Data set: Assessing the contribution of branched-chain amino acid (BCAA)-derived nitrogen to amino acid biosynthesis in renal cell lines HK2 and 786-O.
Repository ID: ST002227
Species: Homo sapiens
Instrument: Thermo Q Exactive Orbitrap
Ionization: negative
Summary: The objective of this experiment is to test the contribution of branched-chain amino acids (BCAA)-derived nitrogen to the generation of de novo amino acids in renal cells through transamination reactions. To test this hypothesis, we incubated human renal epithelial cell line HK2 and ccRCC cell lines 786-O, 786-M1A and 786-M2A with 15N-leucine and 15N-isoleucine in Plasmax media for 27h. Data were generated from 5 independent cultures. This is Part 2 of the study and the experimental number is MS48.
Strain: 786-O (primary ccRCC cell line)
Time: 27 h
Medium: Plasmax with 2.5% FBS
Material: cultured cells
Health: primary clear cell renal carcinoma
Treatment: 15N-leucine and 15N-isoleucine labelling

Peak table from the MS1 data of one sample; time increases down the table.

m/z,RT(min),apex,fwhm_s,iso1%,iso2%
105.936,16.42,6.7e5,9,-,-
94.992,16.42,5.7e5,5,-,-
107.934,16.42,3.2e5,12,-,-
94.964,16.42,1.2e5,197,-,-
212.834,16.42,6.8e4,130,-,-
115.003,16.47,8.4e4,15,-,-
84.009,16.49,5.7e5,26,-,-
107.934,16.49,3.5e5,8,-,-
95.980,16.49,3.2e5,48,-,-
76.970,16.49,2.3e5,33,-,-
142.917,16.49,1.7e5,169,-,-
338.859,16.49,4.9e4,27,-,-
105.936,16.51,7.6e5,23,-,-
80.917,16.51,2.2e5,49,-,-
102.056,16.51,2.1e5,21,-,-
125.900,16.51,1.8e5,9,-,-
194.868,16.51,1.6e5,144,-,-
164.939,16.51,6.8e4,152,-,-
121.065,16.51,4.7e4,209,-,-
94.993,16.53,7.3e5,6,-,-
146.965,16.55,7.2e5,53,-,-
138.019,16.55,5.3e5,12,-,-
281.150,16.55,1.3e5,229,-,-
94.993,16.60,7.0e5,5,-,-
235.904,16.60,4.7e4,15,-,-
125.899,16.64,1.7e5,19,-,-
94.993,16.70,7.4e5,8,-,-
129.092,16.70,4.2e5,12,-,-
107.934,16.70,3.3e5,9,-,-
138.019,16.73,5.3e5,14,-,-
115.003,16.73,9.0e4,6,-,-
255.900,16.73,6.1e4,75,-,-
95.980,16.75,2.9e5,9,-,-
308.882,16.75,7.5e4,46,-,-
156.942,16.77,8.6e5,44,-,-
134.894,16.77,5.8e4,13,-,-
388.833,16.79,5.0e4,90,-,-
144.975,16.81,6.9e5,40,-,-
121.029,16.81,6.5e5,31,-,-
107.934,16.81,3.4e5,8,-,-
172.969,16.81,7.8e4,134,-,-
80.011,16.83,2.5e5,265,-,-
102.056,16.83,2.1e5,41,-,-
105.936,16.87,6.8e5,5,-,-
76.970,16.92,2.1e5,23,-,-
148.961,16.94,4.7e4,116,-,-
146.965,16.96,7.6e5,35,-,-
122.967,16.96,2.7e5,45,-,-
219.208,16.96,5.4e4,14,-,-
169.098,17.03,1.2e5,246,-,-
219.166,17.03,5.3e4,9,-,-
361.864,17.05,6.5e4,37,-,-
94.993,17.07,8.0e5,5,-,-
84.009,17.09,5.5e5,8,-,-
154.036,17.09,5.8e4,199,-,-
105.936,17.11,7.4e5,17,-,-
121.029,17.11,6.3e5,8,-,-
107.934,17.11,3.5e5,6,-,-
129.092,17.13,4.5e5,42,-,-
134.961,17.13,2.3e5,80,-,-
125.900,17.13,1.8e5,27,-,-
414.846,17.13,5.5e4,44,-,-
94.993,17.18,8.1e5,18,-,-
426.837,17.18,4.8e4,19,-,-
160.949,17.20,6.8e4,35,-,-
341.868,17.22,6.2e4,51,-,-
447.832,17.22,5.3e4,22,-,-
115.003,17.24,8.3e4,6,-,-
139.975,17.24,5.3e4,30,-,-
553.795,17.24,4.9e4,12,-,-
166.957,17.26,8.6e5,8,-,-
96.977,17.26,2.0e5,16,-,-
118.009,17.26,8.3e4,113,-,-
712.741,17.26,5.2e4,9,-,-
123.902,17.28,6.3e5,55,-,-
101.980,17.28,2.1e5,47,-,-
125.900,17.28,1.9e5,8,-,-
160.849,17.28,6.2e4,35,-,-
105.936,17.30,8.0e5,9,-,-
169.849,17.30,5.6e5,125,-,-
167.851,17.30,3.7e5,125,-,-
93.001,17.30,1.6e5,416,-,-
158.975,17.30,5.0e4,8,-,-
140.965,17.32,1.6e5,11,-,-
171.847,17.32,1.6e5,76,-,-
134.985,17.32,1.2e5,10,-,-
205.935,17.32,1.1e5,5,-,-
200.932,17.32,8.2e4,11,-,-
180.951,17.32,7.4e4,11,-,-
182.931,17.32,6.2e4,8,-,-
715.750,17.32,5.8e4,5,-,-
158.943,17.34,4.1e5,10,-,-
200.957,17.34,2.2e5,8,-,-
125.900,17.34,1.3e5,5,-,-
112.985,17.34,8.9e4,169,-,-
629.782,17.34,8.2e4,9,-,-
231.914,17.34,6.4e4,8,-,-
196.866,17.37,1.8e5,135,-,-
224.915,17.39,5.5e5,24,-,-
107.934,17.39,4.0e5,11,-,-
246.929,17.39,2.8e5,16,-,-
180.957,17.39,2.6e5,9,-,-
118.951,17.39,2.2e5,12,-,-
306.896,17.39,1.7e5,10,-,-
84.009,17.41,7.1e5,52,-,-
124.983,17.41,2.3e5,10,-,-
258.908,17.41,2.2e5,18,-,-
288.886,17.41,1.8e5,31,-,-
470.836,17.41,1.7e5,15,-,-
100.992,17.41,8.3e4,7,-,-
162.967,17.43,5.5e5,5,-,-
168.961,17.43,5.1e5,22,-,-
264.907,17.43,4.7e5,15,-,-
188.931,17.43,4.2e5,23,-,-
228.895,17.43,3.9e5,6,-,-
100.975,17.43,3.6e5,25,-,-
330.879,17.43,2.9e5,12,-,-
188.911,17.43,2.4e5,19,-,-
286.923,17.43,2.3e5,5,-,-
266.928,17.43,2.3e5,19,-,-
180.925,17.43,2.1e5,10,-,-
540.805,17.43,2.0e5,12,-,-
81.015,17.43,1.9e5,28,-,-
188.925,17.43,1.4e5,7,-,-
500.813,17.45,3.6e5,11,-,-
162.971,17.45,2.2e5,16,-,-
186.971,17.47,5.3e5,24,-,-
555.823,17.47,4.7e5,14,-,-
293.919,17.47,4.6e5,15,-,-
100.982,17.47,4.4e5,19,-,-
383.888,17.47,4.0e5,13,-,-
82.973,17.47,3.8e5,16,-,-
166.949,17.47,3.3e5,9,-,-
122.962,17.47,2.5e5,21,-,-
306.921,17.47,2.5e5,16,-,-
372.892,17.47,2.2e5,10,-,-
412.885,17.47,1.1e5,11,-,-
364.872,17.49,8.3e5,19,-,-
397.859,17.49,7.7e5,16,-,-
489.852,17.49,7.1e5,15,-,-
334.874,17.49,6.1e5,16,-,-
400.845,17.49,5.3e5,11,-,-
180.960,17.49,5.3e5,8,-,-
495.839,17.49,4.9e5,9,-,-
323.904,17.49,3.9e5,5,-,-
556.804,17.49,3.8e5,8,-,-
162.982,17.49,3.7e5,15,-,-
228.969,17.49,3.4e5,19,-,-
436.843,17.49,3.3e5,20,-,-
595.816,17.49,3.2e5,8,-,-
253.926,17.49,2.9e5,14,-,-
399.883,17.49,2.4e5,15,-,-
465.854,17.49,1.4e5,13,-,-
334.960,17.49,1.3e5,9,-,-
294.956,17.49,1.2e5,10,-,-
246.897,17.49,1.2e5,15,-,-
696.778,17.51,8.3e5,10,-,-
613.296,17.51,8.0e5,10,-,-
560.314,17.51,7.8e5,10,82,-
166.954,17.51,7.1e5,21,-,-
537.831,17.51,6.8e5,6,-,-
417.855,17.51,6.8e5,14,-,-
633.292,17.51,6.4e5,10,63,-
686.275,17.51,6.2e5,13,46,-
568.831,17.51,6.2e5,14,-,-
523.818,17.51,5.0e5,6,-,-
454.350,17.51,4.8e5,6,30,-
450.840,17.51,4.5e5,18,-,-
683.437,17.51,4.5e5,10,-,-
124.971,17.51,4.4e5,19,-,-
355.900,17.51,3.9e5,6,-,-
188.947,17.51,3.4e5,10,-,-
244.962,17.51,3.2e5,14,-,-
739.257,17.51,2.7e5,9,-,-
657.288,17.51,2.7e5,9,-,-
129.055,17.51,2.5e5,184,-,-
354.924,17.51,2.5e5,9,-,-
83.726,17.51,2.5e5,13,-,-
576.800,17.51,1.4e5,11,-,-
227.947,17.51,1.4e5,18,-,-
291.894,17.53,8.5e5,19,-,-
303.908,17.53,7.6e5,11,-,-
100.001,17.53,7.4e5,20,-,-
462.867,17.53,6.5e5,10,-,-
164.977,17.53,6.4e5,20,-,-
431.867,17.53,6.3e5,6,-,-
434.842,17.53,6.0e5,23,-,-
621.813,17.53,5.1e5,9,-,-
408.882,17.53,4.9e5,8,-,-
183.983,17.53,4.5e5,13,-,-
230.946,17.53,4.3e5,20,-,-
674.794,17.53,4.1e5,10,-,-
187.955,17.53,3.9e5,19,-,-
588.833,17.53,3.6e5,9,-,-
663.805,17.53,3.4e5,9,-,-
128.980,17.53,3.0e5,10,-,-
715.753,17.53,2.7e5,10,-,-
205.965,17.53,2.6e5,5,-,-
480.850,17.53,2.4e5,10,-,-
138.998,17.53,2.4e5,15,-,-
286.889,17.53,1.5e5,16,-,-
80.013,17.53,1.5e5,15,-,-
142.995,17.53,1.4e5,13,-,-
84.990,17.55,7.7e5,23,-,-
311.890,17.55,7.4e5,15,-,-
707.768,17.55,6.8e5,10,-,-
719.261,17.55,5.1e5,10,-,-
522.862,17.55,4.9e5,11,-,-
99.006,17.55,4.6e5,14,-,-
370.871,17.55,4.6e5,16,-,-
388.886,17.55,4.4e5,13,-,-
574.818,17.55,4.1e5,10,-,-
359.891,17.55,3.6e5,14,-,-
503.823,17.55,2.9e5,15,-,-
100.219,17.55,2.8e5,10,-,-
271.937,17.55,2.5e5,10,-,-
290.932,17.55,2.4e5,16,-,-
567.826,17.55,1.1e5,11,-,-
693.759,17.57,7.9e5,8,-,-
609.788,17.57,5.1e5,14,-,-
508.849,17.57,2.7e5,10,-,-
199.955,17.57,2.6e5,18,-,-
134.973,17.57,2.4e5,13,-,-
165.973,17.57,1.5e5,15,-,-
91.996,17.57,9.3e4,23,-,-
726.746,17.59,7.2e5,8,-,-
662.773,17.59,6.7e5,8,-,-
587.794,17.59,6.5e5,9,-,-
82.974,17.59,5.2e5,14,-,-
123.970,17.59,4.5e5,9,-,-
228.895,17.59,3.9e5,14,-,-
211.952,17.59,3.8e5,19,-,-
720.764,17.59,3.2e5,10,-,-
621.284,17.59,2.1e5,5,-,-
162.943,17.59,1.7e5,14,-,-
162.937,17.62,5.3e5,23,-,-
162.979,17.62,4.3e5,9,-,-
208.953,17.62,3.9e5,19,-,-
746.742,17.62,3.8e5,10,-,-
228.965,17.62,3.5e5,9,-,-
100.995,17.62,3.1e5,13,-,-
511.809,17.62,2.0e5,9,-,-
188.966,17.62,1.7e5,23,-,-
122.953,17.62,1.6e5,19,-,-
294.850,17.62,1.6e5,18,-,-
294.952,17.62,1.2e5,9,-,-
651.781,17.62,1.2e5,10,-,-
334.955,17.62,1.1e5,19,-,-
122.981,17.62,1.0e5,10,-,-
184.940,17.62,8.5e4,7,-,-
575.787,17.64,6.6e5,8,-,-
409.355,17.64,6.4e5,9,-,-
100.989,17.64,4.7e5,7,-,-
670.758,17.64,4.5e5,9,-,-
584.806,17.64,4.2e5,5,-,-
376.369,17.64,4.0e5,9,-,-
712.751,17.64,3.9e5,7,-,-
701.747,17.64,3.5e5,7,-,-
465.833,17.64,3.4e5,10,-,-
505.825,17.64,2.5e5,9,-,-
372.859,17.64,2.0e5,14,-,-
514.817,17.64,2.0e5,8,-,-
184.993,17.64,9.9e4,10,-,-
469.822,17.66,6.0e5,9,-,-
648.764,17.66,5.4e5,9,-,-
356.373,17.66,5.1e5,12,-,-
418.856,17.66,4.9e5,7,-,-
681.750,17.66,4.6e5,10,-,-
484.829,17.66,3.7e5,10,-,-
617.776,17.66,3.0e5,5,-,-
392.879,17.66,3.0e5,12,-,-
595.782,17.66,3.0e5,9,-,-
689.738,17.66,2.9e5,7,-,-
100.996,17.66,2.7e5,5,-,-
425.842,17.66,2.3e5,8,-,-
145.123,17.66,2.0e5,8,-,-
571.797,17.66,1.9e5,5,-,-
399.862,17.66,1.8e5,5,-,-
293.898,17.68,7.1e5,13,-,-
302.889,17.68,6.5e5,12,-,-
100.988,17.68,4.2e5,13,-,-
196.935,17.68,3.7e5,32,-,-
477.809,17.68,3.1e5,11,-,-
432.872,17.68,2.9e5,13,-,-
583.774,17.68,2.0e5,9,-,-
686.731,17.68,2.0e5,5,-,-
603.770,17.68,1.9e5,5,-,-
364.361,17.68,1.9e5,8,-,-
142.982,17.68,1.7e5,23,-,-
359.869,17.70,7.3e5,13,-,-
272.900,17.70,5.6e5,17,-,-
371.846,17.70,5.3e5,9,30,-
684.735,17.70,4.6e5,9,-,-
456.859,17.70,4.4e5,13,-,-
622.760,17.70,4.1e5,11,-,-
378.864,17.70,4.0e5,12,-,-
253.905,17.70,3.4e5,13,-,-
100.982,17.70,3.1e5,6,-,-
290.893,17.70,2.8e5,12,-,-
391.841,17.70,2.5e5,10,-,-
405.846,17.70,2.3e5,9,-,-
481.807,17.70,2.0e5,12,-,-
728.723,17.70,1.9e5,9,-,-
342.882,17.70,1.5e5,8,-,-
204.942,17.70,7.0e4,13,-,-
660.716,17.72,6.3e5,9,-,-
474.804,17.72,4.7e5,10,-,-
187.933,17.72,4.0e5,14,-,-
580.768,17.72,2.6e5,9,-,-
410.822,17.72,2.6e5,20,-,-
518.795,17.72,2.4e5,8,-,-
700.708,17.72,2.1e5,8,-,-
591.760,17.72,1.7e5,8,-,-
448.845,17.72,1.5e5,9,-,-
534.769,17.72,1.5e5,8,-,-
266.913,17.75,7.1e5,18,-,-
532.771,17.75,6.5e5,10,-,-
488.781,17.75,6.2e5,10,-,-
410.834,17.75,5.7e5,13,-,-
388.851,17.75,5.4e5,13,-,-
312.894,17.75,4.7e5,17,-,-
594.745,17.75,4.4e5,12,-,-
206.928,17.75,4.2e5,16,-,-
450.816,17.75,3.3e5,14,-,-
375.843,17.75,2.4e5,12,-,-
570.726,17.75,2.4e5,9,-,-
119.001,17.75,2.3e5,10,-,-
218.926,17.75,2.2e5,14,-,-
306.866,17.75,2.1e5,14,-,-
638.734,17.75,2.1e5,9,-,-
556.750,17.75,2.0e5,10,-,-
494.815,17.75,2.0e5,8,-,-
309.871,17.75,1.9e5,9,-,-
184.946,17.75,1.8e5,18,-,-
485.796,17.75,1.6e5,10,-,-
676.690,17.75,1.4e5,8,-,-
328.866,17.75,1.3e5,7,-,-
413.833,17.75,1.3e5,16,-,-
504.755,17.75,1.3e5,12,-,-
244.930,17.77,4.5e5,17,-,-
286.915,17.77,3.8e5,16,-,-
161.957,17.77,2.5e5,18,-,-
384.815,17.77,2.5e5,12,-,-
244.892,17.77,2.0e5,16,-,-
490.778,17.77,1.9e5,9,-,-
288.874,17.77,1.8e5,8,-,-
415.836,17.77,1.8e5,9,-,-
232.924,17.77,1.5e5,12,-,-
466.790,17.77,1.5e5,5,-,-
289.898,17.77,1.5e5,12,-,-
262.915,17.77,1.3e5,12,-,-
194.907,17.79,6.5e5,14,-,-
138.019,17.79,6.1e5,69,-,-
320.842,17.79,4.4e5,13,-,-
278.880,17.79,4.1e5,22,-,-
202.939,17.79,4.0e5,18,-,-
344.861,17.79,3.8e5,14,-,-
450.787,17.79,3.3e5,10,-,-
464.762,17.79,3.2e5,9,-,-
404.825,17.79,3.0e5,10,-,-
344.822,17.79,2.8e5,13,-,-
426.807,17.79,2.7e5,10,-,-
97.983,17.79,2.2e5,20,-,-
548.744,17.79,2.2e5,6,-,-
204.902,17.79,2.0e5,12,-,-
180.951,17.79,1.8e5,18,-,-
278.851,17.79,1.7e5,14,-,-
184.958,17.79,1.7e5,12,-,-
360.826,17.79,1.6e5,16,-,-
180.957,17.79,1.6e5,40,-,-
198.962,17.79,1.5e5,16,-,-
488.807,17.79,1.4e5,10,-,-
269.879,17.79,1.2e5,10,-,-
599.747,17.79,1.2e5,6,-,-
596.742,17.79,1.2e5,9,-,-
662.715,17.79,1.0e5,12,-,-
360.835,17.79,8.9e4,8,-,-
284.885,17.79,8.4e4,6,-,-
654.707,17.79,5.7e4,10,-,-
276.853,17.81,7.5e5,13,-,-
282.887,17.81,4.6e5,13,-,-
344.852,17.81,4.4e5,16,-,-
260.905,17.81,1.7e5,13,-,-
224.921,17.81,1.6e5,12,-,-
174.917,17.81,1.1e5,18,-,-
216.930,17.81,9.6e4,8,-,-
154.915,17.83,3.8e5,16,-,-
141.973,17.83,3.2e5,18,-,-
216.915,17.83,3.0e5,13,-,-
166.936,17.83,2.4e5,17,-,-
238.897,17.83,2.0e5,16,-,-
398.790,17.83,1.8e5,10,-,-
100.964,17.83,1.7e5,14,-,-
196.866,17.83,1.3e5,62,-,-
158.949,17.83,1.2e5,17,-,-
196.905,17.83,9.6e4,8,-,-
320.833,17.83,8.4e4,13,-,-
156.913,17.83,8.1e4,10,-,-
238.888,17.85,7.0e5,22,-,-
236.860,17.85,5.8e5,13,-,-
